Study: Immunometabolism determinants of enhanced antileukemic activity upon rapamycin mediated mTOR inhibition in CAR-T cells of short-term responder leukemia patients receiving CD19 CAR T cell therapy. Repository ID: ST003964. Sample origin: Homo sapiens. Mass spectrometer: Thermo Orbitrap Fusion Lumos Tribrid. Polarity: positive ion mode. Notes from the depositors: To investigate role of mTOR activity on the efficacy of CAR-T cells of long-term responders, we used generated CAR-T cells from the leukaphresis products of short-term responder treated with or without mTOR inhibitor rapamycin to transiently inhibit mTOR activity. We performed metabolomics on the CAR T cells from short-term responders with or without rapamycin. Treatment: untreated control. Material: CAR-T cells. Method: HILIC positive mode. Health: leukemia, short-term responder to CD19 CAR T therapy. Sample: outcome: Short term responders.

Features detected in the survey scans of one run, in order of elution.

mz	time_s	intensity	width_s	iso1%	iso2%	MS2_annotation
537.8787	3	1.5e7	2	20	5
136.0618	3	4.0e6	3	6	-	C5H6N5+
535.8837	3	3.3e6	2	16	-
239.1062	3	2.5e6	2	6	-
338.3418	4	9.0e6	3	23	-
186.2217	4	3.0e6	57	13	-	C12H28N+
124.0869	4	1.9e6	3	-	-
74.0964	7	1.7e6	2	-	-
199.0012	9	1.9e6	21	7	41
122.0964	11	4.0e6	11	-	-	C8H12N+
74.0964	11	1.7e6	6	-	-
125.1073	13	2.9e6	8	-	-	C7H13N2+
124.0869	14	2.1e6	8	-	-
74.0964	15	1.7e6	5	-	-
146.9803	19	1.5e7	24	-	-
124.0869	19	4.0e6	4	-	-
85.0760	20	3.1e6	5	-	-	C4H9N2+
83.0604	20	2.4e6	20	-	-
144.9822	23	3.5e7	24	-	-
125.1073	26	3.0e6	8	-	-	C7H13N2+
125.1073	28	3.0e6	5	-	-	C7H13N2+
124.0869	28	2.3e6	8	-	-
74.0964	29	1.8e6	15	-	-
144.9822	33	4.1e7	7	-	-
146.9803	33	1.9e7	19	-	-
124.0869	36	2.2e6	10	-	-
229.0038	38	2.2e6	54	-	-
252.0197	38	1.1e7	54	-	-
122.0964	38	4.6e6	45	-	-	C8H12N+
210.9931	38	3.9e6	54	-	-
125.1073	38	3.1e6	29	-	-	C7H13N2+
288.2535	38	2.5e6	55	17	-	Lauryl diethanolamide, C16H33NO3 [M+H]+
124.0869	45	2.2e6	9	-	-
74.0964	46	1.9e6	12	-	-
136.0618	51	2.9e6	36	-	-	C5H6N5+
124.0869	52	2.3e6	4	-	-
74.0964	55	1.9e6	8	-	-
475.2969	56	3.0e6	4	31	5
124.0869	57	4.8e6	6	8	-
83.0604	57	2.6e6	32	-	-
102.1277	58	1.6e7	68	-	-	C6H16N+
144.9822	59	6.2e7	33	4	45
536.1653	59	5.2e7	3	49	30
663.4534	59	7.7e6	3	44	11
610.1839	59	6.9e6	3	61	39
621.3102	59	3.0e6	3	31	-	C33H51O7P2+
503.1075	59	2.8e6	3	41	35
121.9662	59	2.3e6	20	-	-
680.4795	59	2.0e6	3	49	16
122.0964	59	5.1e6	7	-	-	C8H12N+
519.1386	59	2.1e6	3	52	37
72.7033	60	2.7e6	4	-	-
355.0698	60	2.1e6	5	26	26
637.3052	60	1.3e8	5	36	8
654.3316	60	9.6e7	5	36	8
581.2426	60	4.6e6	4	31	9
70.8115	60	3.8e6	4	-	-
463.3317	60	2.8e6	4	40	-
371.1011	60	2.7e6	5	32	18
70.8127	60	1.8e6	4	-	-
531.2741	62	3.9e6	4	38	6
421.2849	62	3.0e6	4	39	-	C27H37N2O2+
700.3732	62	6.6e6	4	35	11
695.3577	62	2.7e6	6	39	-
297.2427	62	1.9e6	4	19	-
399.2506	63	9.0e6	4	17	-	C18H39O7P [M+H]+
269.2112	63	2.4e6	3	-	-
267.1720	63	2.0e6	3	-	-
683.3467	63	1.3e7	4	39	9
630.6182	63	7.2e6	4	46	-	Cer 42:2;O2, C42H81NO3 [M+H-H2O]+
303.2321	63	5.3e6	3	20	-
369.3514	63	3.4e6	3	36	-
525.1799	63	2.5e6	3	-	-
95.0853	63	2.4e6	3	-	-
632.6319	63	2.4e6	4	36	-
386.2090	63	2.2e6	3	29	-
650.6430	63	2.1e6	4	50	-
321.2426	64	1.1e7	3	21	-	C20H33O3+
675.6757	64	6.7e6	3	48	-	C44H87N2O2+
648.6286	64	5.6e6	4	46	-	Cer 42:2;O2, C42H81NO3 [M+H]+
706.4518	64	3.8e6	4	43	-
369.1824	64	2.5e6	3	22	-
366.3728	64	2.3e6	3	30	-
81.0698	64	2.1e6	2	-	-
83.0603	64	2.1e6	5	-	-
338.3418	64	1.4e8	3	23	2	C22H44NO+
458.4203	64	3.6e7	5	27	5	C27H56NO4+
244.1908	64	1.8e7	3	12	-	C13H26NO3+
173.1325	64	8.7e6	3	13	-
198.1853	64	8.4e6	3	10	-	C12H24NO+
477.1799	64	7.9e6	3	21	-
163.1481	64	5.4e6	3	10	-
494.2067	64	4.1e6	3	19	-
321.3154	64	3.8e6	3	32	-
340.3575	64	3.5e6	3	30	-
118.0651	64	3.3e6	8	-	-
540.5339	64	3.1e6	3	34	-
254.2115	64	2.2e6	3	-	-
226.1803	65	4.6e7	3	11	-	C13H24NO2+
228.1959	65	3.5e7	5	15	-	C13H26NO2+
520.5085	65	2.4e7	3	40	6	Cer 34:1;O2, C34H67NO3 [M+H-H2O]+
209.1536	65	2.0e7	3	15	-	C13H21O2+
538.5192	65	1.4e7	3	35	-	Cer 34:1;O2, C34H67NO3 [M+H]+
208.1696	65	9.0e6	3	12	-	C13H22NO+
191.1431	65	9.0e6	3	13	-	C13H19O+
95.0855	65	5.2e6	5	10	-
399.3469	65	5.2e6	3	25	44
434.3839	65	3.5e6	3	18	-
91.0542	65	3.3e6	3	-	-
181.1588	65	3.0e6	3	-	-
264.2687	65	2.9e6	3	20	-
211.1693	65	2.7e6	5	20	-
209.1775	65	2.6e6	3	-	-
227.1643	65	2.3e6	3	-	-
193.1587	65	2.1e6	5	20	-
131.0855	65	1.8e6	3	-	-
671.3586	65	1.8e6	3	33	-
354.3366	66	3.0e7	3	26	3
485.2895	66	1.0e7	3	36	8	C29H41O6+
502.3162	66	8.4e6	3	31	8	C29H44NO6+
325.3102	66	3.6e6	3	24	-
426.3064	66	2.4e6	3	23	-
484.3480	66	2.2e6	3	30	-
212.2009	66	2.1e6	5	-	-
381.2976	66	2.0e6	5	-	-
341.3049	66	3.9e7	3	21	3	C21H41O3+
430.3891	66	1.6e7	5	26	4	C25H52NO4+
335.2947	66	1.2e7	5	20	-
368.3157	66	7.8e6	7	28	-	C22H42NO3+
119.0855	66	4.4e6	3	-	-
352.3210	67	9.0e7	5	23	-	C22H42NO2+
359.3155	67	3.5e7	3	21	3	MG 18:0, C21H42O4 [M+H]+
376.3420	67	2.1e7	3	26	4
267.2683	67	4.0e6	3	21	-
257.0574	67	2.0e6	3	-	-
313.2739	67	2.8e6	4	25	-
331.2845	67	2.4e6	3	-	-
210.1853	67	2.0e6	5	-	-
383.3157	67	1.8e6	4	-	-
336.3262	68	5.3e7	3	24	-
319.2997	68	7.7e6	4	21	-
416.3523	68	6.2e6	4	43	-	C27H46NO2+
242.2116	68	4.0e6	4	13	-
136.0618	68	2.5e6	8	-	-
628.1837	68	2.0e6	3	35	-
498.3635	68	1.9e6	3	28	-
355.2842	68	8.1e7	3	23	3	C21H39O4+
390.3214	68	2.3e7	3	21	3
373.2946	68	1.9e7	3	21	3	C21H41O5+
348.2898	68	4.7e6	5	32	-
299.2584	68	4.1e6	3	25	-
396.3319	68	3.0e6	3	26	-
334.3106	68	2.4e6	6	27	-
253.2526	68	2.3e6	3	22	-
281.2476	68	2.1e6	3	-	-
440.3217	68	1.9e6	3	20	-
366.3001	69	4.4e6	5	26	-
395.2767	69	2.5e6	3	-	-
266.2115	69	2.5e6	3	-	-
415.2116	69	1.7e8	4	27	4
432.2380	69	4.8e7	3	24	4
119.0855	69	2.1e7	4	9	-
370.3314	69	1.1e7	4	26	-	C22H44NO3+
281.1385	69	7.5e6	4	15	-	C15H21O5+
135.0804	69	5.5e6	4	10	-
384.3108	69	5.4e6	3	26	-	C22H42NO4+
91.0542	69	4.3e6	5	10	-
558.4206	69	3.9e6	3	31	-
437.1934	69	3.8e6	3	26	-
327.2531	69	3.5e6	3	23	-
397.2008	69	2.2e6	3	21	-
107.0855	69	2.1e6	8	-	-
124.0869	69	2.0e6	9	-	-
295.1179	69	1.9e6	4	22	-
240.1807	70	3.9e7	3	10	-	C10H22O5 [M+NH4]+
500.3791	70	7.7e6	3	29	-
473.2643	70	6.3e6	3	28	-
350.3054	70	6.0e6	4	25	-
223.1542	70	5.4e6	3	12	-
357.2999	70	5.1e6	2	-	-
122.0964	70	4.3e6	6	-	-
105.0699	70	3.7e6	2	-	-
297.1335	70	3.0e6	3	16	-
440.3581	70	2.8e6	3	-	-
125.1073	70	2.7e6	10	-	-	C7H13N2+
83.0603	70	2.1e6	10	-	-
333.2790	70	1.9e6	6	29	-
265.2526	70	1.9e6	2	-	-
387.1931	71	8.7e7	2	21	3
387.1802	71	1.9e7	3	27	-
284.2069	71	1.5e7	2	9	-
404.2066	71	1.0e7	2	-	-
404.2200	71	9.0e6	2	-	-
442.3374	71	8.6e6	2	27	-
331.1306	71	6.0e6	2	-	-
214.1802	71	4.0e6	6	16	-
339.2894	71	3.8e6	4	23	-	C21H39O3+
484.3841	71	2.2e6	2	-	-
386.3265	71	1.9e6	5	25	-
384.2956	71	3.5e6	2	-	-
372.3471	71	3.0e6	2	-	-
453.3687	71	2.1e6	3	33	-
474.4152	71	1.9e6	2	-	-
450.3788	71	1.8e6	2	-	-
810.5998	72	3.1e7	3	48	-	C44H86NNaO8P+
768.5901	72	1.0e7	3	47	-
796.6206	72	7.1e6	3	46	26
794.6054	72	6.9e6	3	59	-
834.6001	72	6.4e6	3	42	-
836.6145	72	5.9e6	3	69	-
766.5742	72	5.3e6	3	41	-
772.6214	72	4.5e6	3	38	-
838.6293	72	3.8e6	3	46	-
415.3419	72	3.4e6	2	-	-
792.5900	72	3.3e6	3	64	-
832.5847	72	3.1e6	3	49	-
550.6285	72	2.5e6	3	40	-
820.6207	72	2.0e6	2	-	-
786.6001	72	5.5e7	3	51	-	PC 36:2, C44H84NO8P [M+H]+
788.6145	72	3.3e7	3	46	12	PC 36:1, C44H86NO8P [M+H]+
808.5846	72	2.0e7	3	50	-
782.5692	72	1.8e7	4	53	-
746.6060	72	1.6e7	4	47	14
784.5840	72	1.5e7	3	51	-
812.6139	72	1.3e7	3	46	-
814.6302	72	8.5e6	4	45	23	PC 38:2, C46H88NO8P [M+H]+
744.5905	72	5.8e6	3	53	-
806.5691	72	4.9e6	3	44	-
748.5275	72	4.9e6	4	48	-
774.6367	72	3.4e6	3	40	-
577.5187	72	2.8e6	4	39	-
796.5830	72	2.5e6	5	46	-
800.6152	72	2.1e6	3	57	-
760.5848	73	1.1e8	5	46	15	PC 34:1, C42H82NO8P [M+H]+
734.5689	73	2.8e7	6	38	10
732.5538	73	2.8e7	5	41	-
758.5693	73	1.9e7	4	51	-	PC 34:2, C42H80NO8P [M+H]+
718.5746	73	1.3e7	5	48	-	PC O-32:1, C40H80NO7P [M+H]+
768.5531	73	9.6e6	4	45	-
724.5278	73	8.7e6	5	44	27	C41H75NO7P+
752.5582	73	8.3e6	4	51	23
750.5428	73	8.0e6	5	44	-
720.5894	73	6.1e6	5	47	-
774.5997	73	5.2e6	4	50	13
184.0734	73	4.2e6	10	-	-
776.5585	73	4.0e6	3	40	-
772.5839	73	3.8e6	4	47	-
778.5735	73	3.6e6	4	42	-
794.5672	73	2.8e6	5	42	-
792.5528	73	2.6e6	5	64	-
84.5092	73	2.5e6	5	-	-
716.5587	73	2.2e6	5	44	-
780.5894	73	2.0e6	4	48	-
706.5381	74	1.3e7	6	47	12	PC 30:0, C38H76NO8P [M+H]+
746.5687	74	9.4e6	7	46	26
744.5534	74	4.9e6	6	41	-
692.5587	74	4.5e6	6	50	-	PC O-30:0, C38H78NO7P [M+H]+
702.5432	74	3.2e6	6	39	-
766.5374	74	3.0e6	3	46	-
720.5526	74	2.7e6	5	54	-
690.5432	74	2.0e6	5	48	-
718.5379	74	4.0e6	6	33	-
730.5379	74	2.3e6	6	34	-
74.0964	74	1.9e6	4	-	-
114.0913	75	4.1e6	2	-	-
368.4250	75	2.8e6	4	24	-	C25H54N+
332.3312	75	2.3e6	5	25	-
384.3836	75	1.8e6	5	32	-
130.1590	76	2.6e6	4	-	-
75.0440	76	9.7e6	8	4	-
83.0603	77	2.2e6	2	-	-
813.6839	77	8.5e6	6	55	29	SM 42:2;O2, C47H93N2O6P [M+H]+
202.2165	77	4.3e6	6	20	-
256.3000	77	1.9e6	5	20	-
124.0869	78	2.1e6	4	-	-	C6H10N3+
703.5747	79	4.9e7	5	42	17
125.1073	79	4.9e6	5	10	-	C7H13N2+
701.5592	79	2.3e6	5	-	-	SM 34:2;O2, C39H77N2O6P [M+H]+
731.6061	79	1.8e6	5	45	17
114.0913	79	8.5e6	14	-	-	C6H12NO+
74.0964	79	3.9e6	21	-	-
130.1590	79	3.2e6	8	12	-
102.1277	80	3.4e7	4	7	-
186.2217	80	4.3e6	7	13	-	C12H28N+
136.0617	80	2.2e6	4	-	-	C5H6N5+
83.0603	80	2.6e6	5	-	-
181.0261	81	1.7e6	10	-	-
288.2899	81	2.4e6	6	21	-
102.1277	82	2.9e7	6	-	-	C6H16N+
122.0964	90	7.6e6	7	10	-	C8H12N+
144.9822	91	6.6e7	9	4	45
103.9553	91	1.9e6	9	-	-
136.0617	91	2.4e6	18	-	-	C5H6N5+
124.0869	92	3.2e6	19	-	-	C6H10N3+
288.2536	96	3.2e6	211	18	-	Lauryl diethanolamide, C16H33NO3 [M+H]+
122.0964	97	1.4e7	3	7	-	C8H12N+
114.0913	98	1.8e7	3	7	-	C6H12NO+
226.1804	99	3.1e6	5	12	-	C13H24NO2+
124.0868	99	2.3e6	4	-	-	C6H10N3+
102.1277	103	2.3e7	3	-	-	C6H16N+
124.0868	104	2.3e6	9	-	-	C6H10N3+
79.0211	106	1.2e7	5	3	8
79.0211	107	1.9e7	5	2	5
136.0617	109	2.1e6	3	-	-	C5H6N5+
195.1227	109	3.6e6	5	11	-
226.1803	110	1.1e7	5	13	-	C13H24NO2+
244.1909	110	8.9e6	6	13	-	C13H26NO3+
151.0965	111	4.8e6	5	7	-
102.1277	111	2.6e7	4	5	-	C6H16N+
125.1072	112	5.2e6	3	9	-	C7H13N2+
123.0553	113	1.6e8	5	6	-	Nicotinamide, C6H6N2O [M+H]+
80.0494	113	1.9e6	5	5	-
252.0198	114	9.6e6	221	-	-
210.9931	114	3.1e6	224	-	-
239.1491	115	2.0e6	6	14	-
124.0868	118	2.4e6	15	-	-	C6H10N3+
102.1278	118	2.7e7	2	-	-	C6H16N+
212.1645	119	2.1e6	7	12	-	C12H22NO2+
122.0964	122	4.8e6	53	-	-	C8H12N+
125.1073	123	3.5e6	14	-	-	C7H13N2+
102.1277	125	3.0e7	8	6	-	C6H16N+
124.0869	128	2.2e6	4	-	-
103.1310	128	2.2e6	9	-	-
102.1277	129	3.2e7	8	6	-	C6H16N+
125.1073	130	3.2e6	6	-	-	C7H13N2+
124.0869	132	2.0e6	3	-	-
700.5725	132	2.5e6	5	52	12	HexCer 34:1;O2, C40H77NO8 [M+H]+
103.1309	134	2.0e6	2	-	-
124.0869	134	1.9e6	3	-	-
103.1310	136	2.1e6	5	-	-
125.1073	138	3.0e6	7	-	-	C7H13N2+
124.0869	138	2.0e6	4	-	-
229.0038	138	1.9e6	226	-	-
136.0617	139	1.9e6	5	-	-	C5H6N5+
102.1278	141	3.2e7	2	7	-	C6H16N+
136.0617	146	2.1e6	10	-	-	C5H6N5+
124.0869	147	2.3e6	6	-	-
103.1310	152	2.5e6	11	-	-
192.1594	153	1.5e7	18	10	1	Triisopropanolamine, C9H21NO3 [M+H]+
122.0964	160	4.7e6	10	-	-	C8H12N+
125.1073	160	3.3e6	22	-	-	C7H13N2+
103.1310	160	2.5e6	13	-	-
298.0971	161	2.6e6	9	-	-	5'-methylthioadenosine, C11H15N5O3S [M+H]+
170.0811	163	6.7e6	17	8	-	pyridoxine, C8H11NO3 [M+H]+
125.1073	163	3.1e6	7	-	-	C7H13N2+
136.0618	163	2.0e6	26	-	-	C5H6N5+
122.0964	167	4.9e6	4	-	-	C8H12N+
124.0869	169	2.1e6	10	-	-
605.5505	174	2.6e6	113	-	-	C39H74O5 [M+H-H2O]+
125.1073	175	3.1e6	6	-	-	C7H13N2+
103.1310	175	2.7e6	21	-	-
338.3419	177	3.6e6	221	-	-	FA 22:1 amide, C22H43NO [M+H]+
125.1073	179	3.0e6	14	-	-	C7H13N2+
577.5189	181	2.7e6	15	41	-	C37H70O5 [M+H-H2O]+
102.1278	181	4.0e7	4	-	-	C6H16N+
124.0869	185	2.3e6	10	-	-
122.0964	186	5.1e6	17	-	-	C8H12N+
103.1310	186	2.8e6	7	-	-
124.0869	187	2.3e6	6	-	-
103.1310	192	2.8e6	7	-	-
124.0869	195	2.4e6	6	8	-
130.1590	197	2.7e6	114	-	-
125.1073	200	3.2e6	24	-	-	C7H13N2+
124.0869	201	2.2e6	4	-	-
102.1277	203	4.4e7	23	7	-	C6H16N+
122.0964	203	4.6e6	3	-	-	C8H12N+
103.1310	207	3.0e6	10	-	-
124.0869	211	2.3e6	9	-	-
102.1277	213	4.5e7	12	-	-	C6H16N+
83.0603	216	2.3e6	86	-	-
760.5845	220	3.2e6	23	50	15	PC 34:1, C42H82NO8P [M+H]+
125.1073	226	3.2e6	14	-	-	C7H13N2+
74.0964	229	5.8e6	4	-	-
124.0869	229	2.1e6	3	-	-
125.1073	231	3.0e6	3	-	-	C7H13N2+
124.0869	232	2.2e6	3	-	-
121.9661	234	1.8e6	9	-	-
103.1310	243	3.2e6	17	-	-
124.0869	244	2.3e6	15	-	-
103.1310	246	3.1e6	3	-	-
74.0964	250	7.5e6	3	-	-
83.0603	253	2.4e6	46	-	-
130.1590	253	2.2e6	25	-	-
704.5780	253	1.8e6	218	-	-
124.0869	254	2.3e6	11	-	-
125.1073	259	3.1e6	87	-	-	C7H13N2+
124.0869	262	2.4e6	7	-	-
103.1310	265	3.2e6	6	-	-
124.0869	269	2.2e6	9	-	-
102.1278	271	4.5e7	2	7	-	C6H16N+
124.0869	276	2.3e6	5	-	-
86.0600	276	2.2e6	8	-	-	C4H8NO+
130.1590	276	1.8e6	11	-	-
74.0964	281	1.0e7	33	-	-
122.0964	282	4.8e6	94	-	-	C8H12N+
103.1310	282	3.4e6	6	-	-
124.0869	282	2.4e6	16	-	-
74.0964	286	1.0e7	9	-	-
102.1278	287	4.4e7	4	0	-	C6H16N+
103.1310	289	3.2e6	6	-	-
